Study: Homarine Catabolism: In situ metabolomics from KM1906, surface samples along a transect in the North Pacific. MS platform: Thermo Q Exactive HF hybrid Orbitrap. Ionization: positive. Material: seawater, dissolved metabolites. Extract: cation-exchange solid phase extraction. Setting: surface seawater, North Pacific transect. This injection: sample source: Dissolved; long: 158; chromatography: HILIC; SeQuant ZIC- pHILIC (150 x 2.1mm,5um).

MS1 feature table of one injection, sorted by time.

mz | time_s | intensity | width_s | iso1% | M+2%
143.107 | 1161 | 1.9e4 | 8 | - | -
115.076 | 1162 | 2.3e4 | 43 | - | -
101.079 | 1163 | 1.7e4 | 17 | - | -
375.937 | 1164 | 6.6e4 | 170 | - | -
130.061 | 1164 | 1.9e4 | 164 | - | -
382.877 | 1165 | 4.2e4 | 104 | - | -
378.862 | 1165 | 2.4e4 | 29 | - | -
274.994 | 1165 | 2.0e4 | 67 | - | -
422.869 | 1166 | 4.7e4 | 94 | - | -
380.858 | 1166 | 1.9e4 | 16 | - | -
278.995 | 1166 | 1.7e4 | 20 | - | -
180.940 | 1166 | 2.1e4 | 168 | - | -
280.984 | 1166 | 1.9e4 | 112 | - | -
322.867 | 1166 | 1.7e4 | 17 | - | -
474.894 | 1167 | 5.0e4 | 92 | - | -
227.458 | 1167 | 2.0e4 | 13 | - | -
315.920 | 1168 | 4.2e4 | 107 | - | -
274.894 | 1168 | 2.9e4 | 103 | - | -
197.008 | 1168 | 2.1e4 | 43 | - | -
411.056 | 1168 | 2.1e4 | 43 | - | -
125.090 | 1168 | 1.8e4 | 97 | - | -
116.002 | 1169 | 5.0e4 | 201 | - | -
186.149 | 1170 | 1.9e4 | 56 | - | -
292.908 | 1171 | 1.8e4 | 55 | - | -
492.324 | 1172 | 2.1e4 | 122 | - | -
101.079 | 1172 | 1.8e4 | 27 | - | -
233.967 | 1173 | 2.1e4 | 20 | - | -
390.964 | 1173 | 1.8e4 | 13 | - | -
289.248 | 1173 | 1.8e4 | 36 | - | -
113.060 | 1173 | 1.8e4 | 20 | - | -
412.889 | 1174 | 2.0e4 | 120 | - | -
304.937 | 1175 | 2.9e4 | 124 | - | -
163.033 | 1175 | 1.9e4 | 79 | - | -
198.944 | 1177 | 2.5e4 | 98 | - | -
480.859 | 1178 | 1.8e4 | 12 | - | -
171.102 | 1178 | 1.8e4 | 63 | - | -
143.011 | 1178 | 1.8e4 | 37 | - | -
404.859 | 1178 | 1.7e4 | 14 | - | -
229.199 | 1178 | 1.7e4 | 17 | - | -
174.113 | 1178 | 1.7e4 | 51 | - | -
136.950 | 1179 | 7.1e4 | 29 | - | -
179.010 | 1179 | 2.1e4 | 83 | - | -
105.070 | 1179 | 1.7e4 | 10 | - | -
380.858 | 1180 | 2.1e4 | 37 | - | -
122.060 | 1180 | 1.8e4 | 15 | - | -
210.196 | 1180 | 1.8e4 | 43 | - | -
70.041 | 1181 | 2.2e4 | 16 | - | -
166.050 | 1181 | 1.8e4 | 17 | - | -
526.884 | 1181 | 1.8e4 | 7 | - | -
125.082 | 1181 | 1.8e4 | 10 | - | -
109.076 | 1181 | 1.7e4 | 7 | - | -
346.982 | 1182 | 3.1e4 | 53 | - | -
453.880 | 1182 | 2.4e4 | 58 | - | -
421.873 | 1182 | 2.3e4 | 26 | - | -
115.050 | 1182 | 2.1e4 | 29 | - | -
107.967 | 1182 | 2.1e4 | 101 | - | -
299.943 | 1182 | 2.0e4 | 104 | - | -
179.064 | 1182 | 1.9e4 | 18 | - | -
215.164 | 1182 | 1.9e4 | 76 | - | -
278.903 | 1183 | 9.3e4 | 185 | - | -
141.051 | 1183 | 7.9e4 | 146 | - | -
120.972 | 1183 | 7.8e4 | 205 | - | -
136.950 | 1183 | 6.8e4 | 8 | - | -
77.039 | 1183 | 4.5e4 | 13 | - | -
384.403 | 1183 | 1.8e4 | 34 | - | -
240.142 | 1183 | 1.7e4 | 21 | - | -
86.097 | 1184 | 2.2e4 | 42 | - | -
313.996 | 1184 | 2.0e4 | 77 | - | -
303.903 | 1184 | 1.9e4 | 45 | - | -
294.952 | 1185 | 4.9e4 | 150 | - | -
183.102 | 1185 | 1.9e4 | 65 | - | -
188.128 | 1185 | 1.9e4 | 93 | - | -
390.964 | 1185 | 1.7e4 | 21 | - | -
217.950 | 1186 | 3.1e4 | 63 | - | -
304.900 | 1187 | 2.9e4 | 20 | - | -
373.946 | 1187 | 2.6e4 | 117 | - | -
135.067 | 1187 | 2.1e4 | 19 | - | -
127.087 | 1188 | 2.1e4 | 31 | - | -
419.893 | 1188 | 2.0e4 | 32 | - | -
334.090 | 1188 | 1.8e4 | 27 | - | -
213.077 | 1188 | 1.8e4 | 17 | - | -
230.175 | 1189 | 2.0e4 | 19 | - | -
142.939 | 1190 | 3.0e4 | 109 | - | -
230.140 | 1190 | 1.8e4 | 12 | - | -
211.097 | 1190 | 1.7e4 | 17 | - | -
186.149 | 1191 | 2.2e4 | 28 | - | -
105.034 | 1191 | 2.2e4 | 37 | - | -
156.077 | 1192 | 1.9e4 | 21 | - | -
526.884 | 1192 | 1.8e4 | 12 | - | -
111.117 | 1192 | 1.7e4 | 27 | - | -
399.891 | 1193 | 5.1e4 | 106 | - | -
356.880 | 1193 | 3.6e4 | 55 | - | -
261.121 | 1193 | 2.0e4 | 23 | - | -
97.065 | 1194 | 2.4e4 | 44 | - | -
227.447 | 1194 | 2.1e4 | 16 | - | -
89.060 | 1194 | 2.1e4 | 155 | - | -
312.041 | 1195 | 1.8e4 | 16 | - | -
452.881 | 1196 | 8.5e4 | 169 | - | -
136.076 | 1196 | 1.8e4 | 23 | - | -
309.041 | 1196 | 1.7e4 | 25 | - | -
